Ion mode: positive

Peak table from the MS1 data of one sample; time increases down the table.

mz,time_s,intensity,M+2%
715.152,272,3.5e1,-
279.177,272,4.8e1,-
141.964,273,3.9e1,-
158.009,273,2.7e1,-
111.990,273,1.8e1,-
102.015,275,1.1e1,-
115.968,277,2.0e1,-
114.973,277,1.4e1,-
145.936,278,1.6e1,-
559.182,278,1.3e1,-
159.975,278,1.1e1,-
137.063,279,3.1e1,-
169.984,279,1.6e1,-
544.101,279,1.3e1,-
112.962,279,1.1e1,-
577.165,280,2.7e1,-
351.991,281,1.0e1,-
305.989,281,1.8e1,-
171.998,281,1.0e1,-
344.265,282,1.0e1,-
111.986,283,2.1e1,-
145.933,283,1.4e1,-
130.012,284,1.2e1,-
735.906,284,9.1e0,-
625.181,284,2.0e1,-
112.960,284,1.1e1,-
655.187,285,3.4e1,-
548.032,285,1.2e1,-
156.972,285,1.1e1,-
182.974,285,1.3e1,-
112.018,286,2.2e1,-
159.968,286,1.3e1,-
321.069,286,4.6e1,-
344.264,286,1.6e1,-
139.991,287,1.0e1,-
577.155,287,4.3e1,-
186.961,287,4.0e1,-
114.971,287,1.6e1,-
473.175,288,9.1e0,-
111.989,289,2.4e1,-
186.962,289,3.8e1,-
115.968,290,1.4e1,-
375.012,290,3.9e1,-
678.089,290,2.5e1,-
758.370,290,1.1e1,-
855.146,291,4.8e1,-
428.081,291,2.8e1,-
800.182,291,2.7e1,-
833.222,291,2.2e1,-
177.059,292,4.9e1,-
809.639,292,2.5e1,-
763.198,292,1.7e1,-
679.100,292,1.3e1,-
793.200,292,4.8e1,-
413.071,292,3.7e1,-
1595.357,292,3.1e1,-
813.174,292,2.6e1,-
798.671,292,2.0e1,-
649.095,293,2.7e1,-
775.682,293,2.4e1,-
1564.350,293,2.2e1,-
783.706,293,1.1e1,-
111.985,293,1.8e1,-
625.186,294,3.6e1,-
509.138,294,2.4e1,-
171.996,294,1.4e1,-
154.997,295,1.1e1,-
158.007,295,2.9e1,-
207.071,296,2.2e1,-
169.984,296,1.9e1,-
130.015,296,1.5e1,-
225.084,296,1.6e1,-
145.933,297,1.4e1,-
112.967,297,1.1e1,-
495.146,298,1.6e1,-
115.972,298,1.2e1,-
177.062,298,1.0e1,-
114.976,299,1.1e1,-
671.195,299,4.3e1,-
577.169,300,4.0e1,-
701.196,300,1.4e1,-
110.021,300,1.8e1,-
510.239,301,3.0e1,-
156.974,301,1.2e1,-
693.121,302,1.2e1,-
638.206,303,1.8e1,-
145.940,303,1.4e1,-
236.945,303,1.1e1,-
112.964,304,1.3e1,-
559.160,304,1.2e1,-
143.045,304,1.1e1,-
139.994,304,9.3e0,-
347.076,305,3.1e1,-
100.510,305,1.3e1,-
159.972,306,1.6e1,-
351.087,307,1.7e1,-
111.989,308,2.0e1,-
787.224,308,3.7e1,-
802.224,308,2.7e1,-
112.018,308,2.1e1,-
169.982,308,1.1e1,-
477.290,312,2.1e1,-
102.015,313,1.4e1,-
449.114,313,1.0e1,-
111.523,313,9.1e0,-
209.159,313,1.7e1,-
117.962,313,1.2e1,-
169.983,314,1.5e1,-
110.021,314,1.3e1,-
105.033,315,1.8e1,-
786.207,315,1.3e1,-
186.962,315,4.8e1,-
154.994,315,1.5e1,-
130.009,316,1.6e1,-
115.972,317,1.2e1,-
1530.321,318,4.5e1,-
525.130,318,4.2e1,-
590.090,318,2.3e1,-
1017.249,318,1.9e1,-
401.163,318,1.8e1,-
771.242,318,1.7e1,-
330.081,318,1.6e1,-
757.205,318,4.1e1,-
1041.181,318,3.0e1,-
1007.263,318,1.7e1,-
100.511,319,1.2e1,-
214.183,320,3.9e1,-
301.085,320,1.9e1,-
466.135,320,1.5e1,-
393.193,321,2.3e1,-
799.180,321,2.1e1,-
171.998,321,1.1e1,-
815.213,321,4.6e1,-
195.145,322,2.6e1,-
111.988,323,2.8e1,-
158.009,323,2.4e1,-
156.970,323,1.5e1,-
303.889,325,1.3e1,-
449.124,325,1.3e1,-
169.983,325,2.0e1,-
102.012,326,1.0e1,-
141.961,327,3.0e1,-
159.972,327,1.5e1,-
114.973,327,1.4e1,-
130.015,327,1.4e1,-
719.228,328,4.3e1,-
112.020,328,2.3e1,-
492.135,328,1.3e1,-
110.019,330,1.8e1,-
143.962,330,1.1e1,-
331.086,331,2.5e1,-
745.215,331,2.1e1,-
830.205,331,9.6e0,-
771.222,332,4.7e1,-
714.220,332,2.2e1,-
671.207,332,3.0e1,-
145.935,333,1.8e1,-
317.248,334,1.8e1,-
115.967,334,1.7e1,-
158.005,335,2.3e1,-
130.010,337,1.6e1,-
112.961,337,1.3e1,-
110.022,337,1.9e1,-
111.983,338,2.3e1,-
156.974,338,1.2e1,-
719.218,338,4.8e1,-
186.963,338,4.4e1,-
493.146,338,3.0e1,-
158.009,338,2.5e1,-
111.525,338,9.1e0,-
599.306,339,2.8e1,-
258.896,339,1.0e1,-
171.997,340,1.5e1,-
141.964,340,3.7e1,-
115.966,340,2.3e1,-
114.976,340,1.5e1,-
130.014,343,1.3e1,-
285.178,344,2.2e1,-
112.964,344,1.5e1,-
154.994,345,1.6e1,-
130.016,346,1.0e1,-
110.020,347,1.8e1,-
126.967,347,9.1e0,-
579.139,349,3.2e1,-
659.177,349,1.0e1,-
171.998,350,2.0e1,-
139.992,350,1.2e1,-
112.018,351,2.8e1,-
241.893,353,1.1e1,-
156.988,354,9.1e0,-
121.032,354,2.6e1,-
111.987,355,2.7e1,-
159.970,355,1.1e1,-
237.959,355,3.1e1,-
112.961,356,1.6e1,-
341.139,357,1.3e1,-
111.521,358,9.1e0,-
158.007,360,2.6e1,-
130.011,360,1.1e1,-
169.982,362,1.5e1,-
